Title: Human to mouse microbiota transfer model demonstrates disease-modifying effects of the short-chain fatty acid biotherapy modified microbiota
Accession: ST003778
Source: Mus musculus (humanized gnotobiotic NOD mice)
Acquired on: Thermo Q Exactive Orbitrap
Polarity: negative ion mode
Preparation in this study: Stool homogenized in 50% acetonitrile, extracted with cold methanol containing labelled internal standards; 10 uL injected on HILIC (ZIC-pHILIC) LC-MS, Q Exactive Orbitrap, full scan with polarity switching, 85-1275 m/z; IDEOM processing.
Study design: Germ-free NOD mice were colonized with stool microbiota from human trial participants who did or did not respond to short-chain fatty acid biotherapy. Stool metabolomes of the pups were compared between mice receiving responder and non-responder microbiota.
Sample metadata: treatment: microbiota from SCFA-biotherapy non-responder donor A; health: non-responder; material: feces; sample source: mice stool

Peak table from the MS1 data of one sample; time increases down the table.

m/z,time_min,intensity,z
135.9707,7.15,9.0e5,-
122.9673,7.22,3.7e5,-
94.9804,7.25,1.7e6,-
221.1543,7.28,3.6e5,-
106.0408,7.30,2.6e6,-
145.0505,7.30,3.5e5,-
313.1080,7.31,3.3e5,-
283.2640,7.36,1.3e6,-
143.1075,7.38,8.4e5,-
250.1530,7.39,8.5e5,-
106.0409,7.42,1.7e6,-
194.9967,7.42,3.1e5,-
809.4678,7.44,1.2e6,1
315.1443,7.44,3.9e5,-
293.1754,7.47,2.7e6,1
255.0656,7.47,3.2e5,-
281.1299,7.48,2.9e6,2
227.2013,7.48,1.6e6,-
116.9343,7.50,1.8e6,-
568.3020,7.50,1.5e6,-
500.3090,7.50,1.3e6,-
316.1349,7.50,8.6e5,2
284.6474,7.50,8.5e5,-
621.2654,7.50,7.9e5,-
406.2669,7.50,6.0e5,-
157.1231,7.50,5.3e5,-
129.0919,7.50,5.2e5,-
381.1908,7.50,4.6e5,-
298.1316,7.51,1.1e6,-
235.6186,7.51,9.2e5,-
385.2233,7.51,8.4e5,-
255.1343,7.51,7.8e5,-
573.7738,7.51,7.7e5,-
264.1381,7.51,6.6e5,-
407.2067,7.51,5.7e5,-
485.3260,7.51,5.5e5,-
214.6098,7.51,4.8e5,-
285.1119,7.51,4.5e5,-
502.3244,7.53,2.8e6,-
296.1334,7.53,1.2e6,-
403.0966,7.53,1.0e6,-
409.1903,7.53,7.7e5,-
327.1073,7.53,6.5e5,-
516.3038,7.53,6.5e5,-
387.1555,7.53,6.4e5,-
137.0242,7.53,5.8e5,-
341.1962,7.53,5.8e5,-
242.1413,7.53,5.4e5,-
199.1700,7.53,4.3e5,-
235.1517,7.54,6.8e5,-
255.0177,7.54,6.7e5,-
481.1126,7.54,6.6e5,-
289.6294,7.54,6.5e5,-
238.0439,7.54,6.1e5,-
234.6109,7.54,5.6e5,-
253.1080,7.54,4.9e5,-
558.2667,7.54,4.8e5,-
123.9018,7.56,1.8e6,-
301.1439,7.56,1.3e6,-
621.3984,7.56,1.1e6,-
243.1710,7.56,7.8e5,-
677.4960,7.57,2.8e6,-
247.1185,7.59,2.7e6,-
171.1024,7.59,2.7e6,-
277.1203,7.59,2.2e6,-
290.1030,7.60,2.8e6,-
244.0823,7.60,2.3e6,-
235.0276,7.60,2.3e6,-
279.0987,7.60,2.2e6,-
309.0613,7.60,2.2e6,-
235.0611,7.60,2.2e6,-
373.1125,7.60,2.1e6,-
397.1125,7.60,2.1e6,-
318.0661,7.60,2.0e6,-
503.3352,7.60,2.0e6,-
259.1185,7.60,2.0e6,-
222.5927,7.60,1.9e6,-
467.1179,7.60,1.9e6,-
389.1631,7.60,1.8e6,-
141.0191,7.60,1.8e6,-
305.0669,7.60,1.8e6,-
109.0293,7.60,1.8e6,-
228.0509,7.60,1.7e6,-
421.1606,7.60,1.7e6,-
171.0661,7.60,1.6e6,-
316.0823,7.60,1.4e6,-
245.1142,7.60,1.4e6,-
366.1182,7.62,2.9e6,-
151.0581,7.62,2.9e6,-
336.1085,7.62,2.9e6,-
292.0827,7.62,2.9e6,-
350.1231,7.62,2.8e6,-
153.0556,7.62,2.8e6,-
134.0471,7.62,2.7e6,-
348.1074,7.62,2.7e6,-
340.1037,7.62,2.7e6,-
391.2847,7.62,2.6e6,-
411.2377,7.62,2.6e6,-
304.0830,7.62,2.6e6,-
360.1082,7.62,2.5e6,-
299.0767,7.62,2.5e6,-
349.0927,7.62,2.5e6,-
261.0874,7.62,2.5e6,-
364.1035,7.62,2.5e6,-
281.1141,7.62,2.4e6,-
293.0666,7.62,2.4e6,-
367.2118,7.62,2.4e6,-
338.1238,7.62,2.4e6,-
368.1338,7.62,2.3e6,-
322.1293,7.62,2.3e6,-
339.1559,7.62,2.3e6,-
271.1548,7.62,2.2e6,-
250.1074,7.62,2.2e6,-
396.1291,7.62,2.2e6,-
248.0921,7.62,2.2e6,-
340.1391,7.62,2.2e6,-
211.0809,7.62,2.1e6,-
323.1242,7.62,2.1e6,-
326.1241,7.62,2.0e6,-
263.0705,7.62,2.0e6,-
215.0924,7.62,1.9e6,-
369.1181,7.62,1.8e6,-
276.0872,7.62,1.8e6,-
351.2171,7.62,1.8e6,-
195.0313,7.62,1.8e6,-
216.0776,7.62,1.8e6,-
203.0923,7.62,1.8e6,-
342.1180,7.62,1.7e6,-
123.0449,7.62,1.7e6,-
87.0086,7.62,1.7e6,-
235.1081,7.62,1.7e6,-
393.1665,7.62,1.7e6,-
94.0296,7.62,1.6e6,-
443.2287,7.62,1.6e6,-
318.0978,7.62,1.6e6,-
162.0229,7.62,1.5e6,-
233.0452,7.62,1.5e6,-
150.0558,7.62,1.4e6,-
274.1293,7.62,1.4e6,-
89.0243,7.62,1.4e6,-
255.1232,7.62,1.4e6,-
273.0982,7.63,2.9e6,-
236.0910,7.63,2.8e6,-
445.1122,7.63,2.8e6,-
279.1350,7.63,2.8e6,-
293.1505,7.63,2.8e6,-
309.0976,7.63,2.8e6,-
278.1030,7.63,2.8e6,-
229.1554,7.63,2.8e6,-
180.0666,7.63,2.8e6,-
182.0457,7.63,2.7e6,-
297.1710,7.63,2.7e6,-
297.0972,7.63,2.7e6,-
266.1032,7.63,2.7e6,-
227.1396,7.63,2.6e6,-
233.1026,7.63,2.6e6,-
327.2172,7.63,2.6e6,-
203.0830,7.63,2.5e6,-
159.0297,7.63,2.5e6,-
339.1074,7.63,2.5e6,-
297.1452,7.63,2.5e6,-
167.0348,7.63,2.5e6,-
183.0773,7.63,2.4e6,-
211.1338,7.63,2.4e6,-
212.0922,7.63,2.4e6,-
280.1187,7.63,2.4e6,-
271.6253,7.63,2.3e6,-
189.0766,7.63,2.3e6,-
182.0821,7.63,2.3e6,-
395.2430,7.63,2.3e6,-
267.0872,7.63,2.3e6,-
429.1990,7.63,2.3e6,-
365.1347,7.63,2.3e6,-
365.0869,7.63,2.2e6,-
192.0666,7.63,2.2e6,-
237.0769,7.63,2.2e6,-
352.1036,7.63,2.2e6,-
183.0660,7.63,2.1e6,-
226.1082,7.63,2.1e6,-
300.1087,7.63,2.1e6,-
361.0924,7.63,2.1e6,-
263.1295,7.63,2.1e6,-
157.0504,7.63,2.1e6,-
379.2115,7.63,2.1e6,-
241.0984,7.63,2.1e6,-
339.0716,7.63,2.1e6,-
637.3076,7.63,2.1e6,-
320.1136,7.63,2.0e6,-
115.0399,7.63,2.0e6,-
154.0508,7.63,2.0e6,-
298.0926,7.63,2.0e6,-
221.0929,7.63,2.0e6,-
300.1414,7.63,2.0e6,-
322.0928,7.63,2.0e6,-
258.0979,7.63,2.0e6,-
309.1454,7.63,1.9e6,-
362.1235,7.63,1.9e6,-
197.0927,7.63,1.9e6,-
233.0926,7.63,1.8e6,-
436.1245,7.63,1.8e6,-
301.0559,7.63,1.8e6,-
272.1611,7.63,1.8e6,-
210.0878,7.63,1.8e6,-
155.0349,7.63,1.7e6,-
301.0924,7.63,1.7e6,-
231.0872,7.63,1.6e6,-
225.1130,7.63,1.6e6,-
335.0774,7.63,1.6e6,-
357.1906,7.63,1.5e6,-
154.0620,7.63,1.5e6,-
260.0923,7.63,1.5e6,-
315.0715,7.63,1.5e6,-
351.0385,7.63,1.5e6,-
265.0713,7.63,1.4e6,-
209.0818,7.65,2.8e6,-
255.0511,7.65,2.8e6,-
260.1138,7.65,2.8e6,-
210.0406,7.65,2.8e6,-
393.1936,7.65,2.8e6,-
222.0770,7.65,2.8e6,-
138.0558,7.65,2.7e6,-
188.0928,7.65,2.6e6,-
653.3374,7.65,2.6e6,-
202.0176,7.65,2.5e6,-
394.0852,7.65,2.4e6,-
401.2172,7.65,2.4e6,-
165.0667,7.65,2.4e6,-
515.2996,7.65,2.4e6,-
310.1286,7.65,2.4e6,-
266.0670,7.65,2.3e6,-
277.0712,7.65,2.2e6,-
486.2226,7.65,2.2e6,-
273.0765,7.65,2.1e6,-
275.0773,7.65,2.0e6,-
170.0821,7.65,2.0e6,-
385.1127,7.65,2.0e6,-
349.2012,7.65,1.9e6,-
265.1195,7.65,1.9e6,-
119.0171,7.65,1.9e6,-
194.0457,7.65,1.8e6,-
449.1078,7.65,1.8e6,-
363.1792,7.65,1.7e6,-
351.1087,7.65,1.7e6,-
230.1030,7.65,1.7e6,-
207.0665,7.65,1.7e6,-
260.0572,7.65,1.7e6,-
213.0874,7.65,1.7e6,-
197.0818,7.65,1.6e6,-
145.0504,7.65,1.6e6,-
554.2806,7.65,1.5e6,-
101.0243,7.65,1.5e6,-
371.0972,7.65,1.5e6,-
279.0865,7.65,1.3e6,-
266.1266,7.66,2.6e6,-
142.0329,7.66,2.0e6,-
345.0979,7.66,1.8e6,-
284.0773,7.66,1.8e6,-
329.0855,7.66,1.7e6,-
320.1340,7.66,1.6e6,-
357.0811,7.66,1.3e6,-
247.0821,7.68,2.6e6,-
228.1321,7.68,2.5e6,-
225.0405,7.68,2.5e6,-
383.0977,7.68,1.9e6,-
251.1130,7.68,1.8e6,-
639.1552,7.69,2.2e6,-
217.1078,7.69,1.8e6,-
345.1180,7.69,1.7e6,-
126.0558,7.69,1.1e6,-
345.0640,7.69,9.9e5,-
219.5875,7.71,1.5e6,-
249.0070,7.71,1.4e6,-
276.0542,7.71,8.8e5,-
260.0779,7.72,2.9e6,-
96.0453,7.72,1.9e6,-
306.1567,7.72,9.6e5,-
354.0645,7.72,8.7e5,-
327.0714,7.72,8.4e5,-
549.2370,7.74,1.3e6,-
91.0399,7.74,8.2e5,-
274.0748,7.74,8.2e5,-
219.1235,7.74,7.9e5,-
269.1143,7.74,7.9e5,-
414.1406,7.74,7.8e5,-
241.1078,7.74,6.5e5,-
144.0663,7.75,2.0e6,-
188.0562,7.75,2.0e6,-
147.0656,7.75,1.1e6,-
356.0984,7.77,8.5e5,-
335.0779,7.78,4.8e5,-
137.0353,7.78,3.5e5,-
350.0877,7.80,1.8e6,-
256.0935,7.80,1.2e6,-
313.1057,7.80,9.0e5,-
459.1288,7.80,8.8e5,-
353.1342,7.80,5.7e5,-
204.0588,7.81,1.6e6,-
579.1339,7.81,6.9e5,-
191.0823,7.81,5.3e5,-
123.9018,7.83,1.4e6,-
164.0714,7.83,9.0e5,-
203.0352,7.83,7.2e5,-
116.9342,7.83,5.8e5,-
168.0775,7.83,4.2e5,-
610.1478,7.83,3.5e5,-
181.0688,7.84,1.0e6,-
491.1241,7.84,1.0e6,-
377.2170,7.84,4.3e5,-
211.0720,7.86,1.9e6,-
207.0768,7.86,7.6e5,-
189.0555,7.86,6.2e5,-
111.0449,7.86,5.9e5,-
205.0174,7.86,5.0e5,-
257.0786,7.86,4.8e5,-
233.0453,7.86,4.2e5,-
267.1462,7.87,6.4e5,-
395.1448,7.87,5.4e5,-
347.1452,7.87,5.0e5,-
256.2360,7.87,5.0e5,-
318.1666,7.87,4.7e5,-
467.1187,7.87,4.1e5,-
393.1869,7.89,7.7e5,-
232.0723,7.89,6.7e5,-
220.0836,7.89,6.1e5,-
203.0830,7.89,5.8e5,-
324.0793,7.89,5.6e5,-
363.1448,7.89,4.9e5,-
274.0925,7.89,4.5e5,-
307.1029,7.89,4.1e5,-
241.2169,7.90,8.8e5,-
151.0068,7.90,8.3e5,-
255.0986,7.90,5.4e5,-
292.1183,7.90,5.4e5,-
187.0380,7.90,4.6e5,-
129.0555,7.92,2.2e6,-
253.1078,7.92,8.5e5,-
218.0125,7.92,7.7e5,-
554.1388,7.92,7.3e5,-
361.1116,7.92,5.5e5,-
291.0493,7.92,5.0e5,-
372.1285,7.92,4.9e5,-
177.0223,7.93,7.2e5,-
349.2016,7.93,5.7e5,-
240.0986,7.93,4.1e5,-
349.1521,7.95,1.3e6,-
174.0485,7.95,7.0e5,-
451.3281,7.95,6.0e5,-
351.1082,7.95,5.9e5,-
312.1571,7.95,3.8e5,-
377.0865,7.95,3.8e5,-
461.1076,7.96,2.2e6,-
226.0911,7.96,1.7e6,-
240.0603,7.96,1.3e6,-
234.0880,7.96,7.1e5,-
251.0764,7.96,6.5e5,-
139.0034,7.96,6.3e5,-
434.1090,7.96,4.3e5,-
183.0295,7.98,1.6e6,-
293.1754,7.98,9.9e5,-
194.0819,7.98,6.3e5,-
269.0977,7.98,5.1e5,-
196.0715,7.98,4.8e5,-
248.0564,7.98,4.0e5,-
187.1085,8.00,2.6e6,-
280.2360,8.00,7.8e5,-
262.0853,8.00,5.0e5,-
239.0920,8.00,4.5e5,-
335.0778,8.00,4.1e5,-
221.0122,8.01,8.9e5,-
462.1106,8.01,7.4e5,-
280.0945,8.01,5.0e5,-
386.1452,8.01,4.6e5,-
282.0283,8.01,4.3e5,-
420.1289,8.01,3.8e5,-
249.0882,8.01,3.7e5,-
323.1240,8.03,2.4e6,-
212.0327,8.03,1.3e6,-
381.1910,8.03,6.8e5,-
333.0282,8.03,6.5e5,-
302.0878,8.03,4.8e5,-
238.0351,8.04,1.9e6,-
316.0823,8.04,1.3e6,-
403.1247,8.04,9.7e5,-
397.1719,8.04,8.1e5,-
193.0978,8.04,7.9e5,-
364.1027,8.04,6.9e5,-
358.1975,8.04,6.4e5,-
177.0402,8.04,5.8e5,-
283.2640,8.04,5.7e5,-
314.1371,8.04,5.6e5,-
227.0757,8.04,4.4e5,-
267.1345,8.04,4.0e5,-
302.0596,8.04,3.9e5,-
393.1286,8.04,3.7e5,-
305.1605,8.04,3.3e5,-
214.0717,8.06,2.7e6,-
633.2923,8.06,6.4e5,-
281.0329,8.06,5.7e5,-
307.1031,8.06,5.3e5,-
332.0439,8.06,4.8e5,-
